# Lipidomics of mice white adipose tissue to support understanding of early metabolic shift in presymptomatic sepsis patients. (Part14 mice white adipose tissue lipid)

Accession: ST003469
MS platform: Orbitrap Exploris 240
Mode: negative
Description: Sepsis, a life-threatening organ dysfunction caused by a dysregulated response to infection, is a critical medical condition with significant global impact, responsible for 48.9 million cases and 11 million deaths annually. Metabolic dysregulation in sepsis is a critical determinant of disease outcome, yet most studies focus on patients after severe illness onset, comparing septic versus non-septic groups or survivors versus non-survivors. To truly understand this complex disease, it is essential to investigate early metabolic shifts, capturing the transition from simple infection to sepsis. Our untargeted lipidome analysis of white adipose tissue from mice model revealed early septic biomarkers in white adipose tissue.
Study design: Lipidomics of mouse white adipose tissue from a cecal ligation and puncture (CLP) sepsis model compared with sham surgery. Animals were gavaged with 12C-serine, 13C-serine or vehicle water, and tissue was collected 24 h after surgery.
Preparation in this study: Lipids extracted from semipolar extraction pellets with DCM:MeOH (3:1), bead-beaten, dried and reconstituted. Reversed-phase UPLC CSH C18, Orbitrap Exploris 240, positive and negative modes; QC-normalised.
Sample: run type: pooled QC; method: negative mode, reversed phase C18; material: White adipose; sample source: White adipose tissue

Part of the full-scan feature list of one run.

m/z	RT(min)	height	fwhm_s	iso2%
719.149	4.28	9.7e5	5	83
732.160	4.29	3.7e5	3	-
834.006	4.31	2.9e6	4	85
859.113	4.31	8.4e5	4	56
781.094	4.31	8.3e5	4	97
785.090	4.31	5.2e5	8	42
871.979	4.31	4.6e5	3	45
815.081	4.32	1.7e6	5	61
844.036	4.32	1.6e6	3	51
655.067	4.32	1.4e6	5	46
716.126	4.34	6.2e5	6	-
924.037	4.38	3.4e6	7	82
849.110	4.38	2.8e6	5	65
731.066	4.38	2.6e6	5	56
934.066	4.38	1.5e6	6	52
938.092	4.38	8.0e5	8	-
783.112	4.38	4.0e5	6	-
699.095	4.38	3.9e5	5	-
965.080	4.38	3.6e5	5	-
461.116	4.39	2.8e6	6	26
939.092	4.39	8.0e5	8	-
948.118	4.39	4.9e5	6	-
869.008	4.39	4.8e5	8	-
975.970	4.39	4.1e5	3	-
974.021	4.39	3.6e5	8	-
507.121	4.40	1.2e6	6	26
779.115	4.40	8.4e5	8	-
940.088	4.40	8.2e5	6	34
871.007	4.40	7.4e5	7	40
905.977	4.41	1.9e6	8	64
431.033	4.41	9.4e5	5	-
781.115	4.41	9.4e5	6	-
787.148	4.41	5.9e5	8	-
930.058	4.41	5.3e5	8	-
881.035	4.41	4.5e5	8	-
912.012	4.41	4.4e5	10	-
919.166	4.41	3.9e5	5	-
464.114	4.41	3.7e5	3	-
879.039	4.41	3.5e5	9	-
1487.286	4.42	1.1e6	4	-
880.193	4.42	6.9e5	3	-
745.207	4.42	6.8e5	5	-
881.190	4.42	6.5e5	4	-
788.145	4.42	5.0e5	8	-
372.901	4.42	4.0e5	29	-
976.021	4.42	3.7e5	7	-
653.087	4.43	2.4e6	5	48
203.087	4.43	1.7e6	5	-
903.979	4.43	1.2e6	8	-
581.049	4.43	1.0e6	5	36
821.119	4.43	9.9e5	4	51
762.151	4.43	9.3e5	6	40
745.049	4.43	8.6e5	5	-
879.193	4.43	6.5e5	5	-
745.066	4.43	6.3e5	5	-
447.064	4.43	6.0e5	10	-
820.134	4.43	5.7e5	8	-
1397.232	4.43	5.6e5	3	-
858.070	4.43	3.9e5	9	-
201.071	4.43	3.4e5	10	-
875.142	4.44	3.7e6	12	61
824.147	4.44	1.9e6	9	61
888.011	4.44	1.7e6	13	56
886.013	4.44	1.5e6	13	-
373.045	4.44	1.2e6	5	-
761.147	4.44	1.2e6	8	-
1337.266	4.44	9.7e5	4	-
1248.217	4.44	9.5e5	4	62
567.087	4.44	8.6e5	6	36
299.026	4.44	8.5e5	6	-
848.042	4.44	6.4e5	10	-
203.074	4.44	6.3e5	6	-
1247.218	4.44	6.1e5	4	-
374.045	4.44	5.7e5	3	-
599.060	4.44	5.2e5	8	-
873.044	4.44	4.8e5	4	51
1013.088	4.44	3.8e5	10	-
225.008	4.44	3.8e5	8	-
600.059	4.44	3.8e5	8	-
1157.168	4.44	3.5e5	3	-
1159.168	4.44	3.3e5	3	-
297.047	4.45	3.3e6	6	-
786.047	4.45	1.6e6	6	-
1338.267	4.45	1.5e6	4	86
719.148	4.45	7.2e5	10	77
802.133	4.45	5.7e5	13	-
739.088	4.45	3.5e5	10	-
1025.161	4.46	2.1e6	5	102
371.066	4.46	2.0e6	6	18
521.082	4.46	1.6e6	6	27
1115.211	4.46	1.5e6	4	-
683.135	4.46	9.4e5	5	-
722.050	4.46	7.6e5	5	52
684.136	4.46	6.8e5	5	-
935.111	4.46	5.3e5	5	-
242.943	4.46	5.3e5	140	-
611.132	4.46	4.6e5	6	-
732.176	4.46	3.9e5	17	-
597.100	4.46	3.7e5	4	-
640.128	4.47	3.4e6	5	-
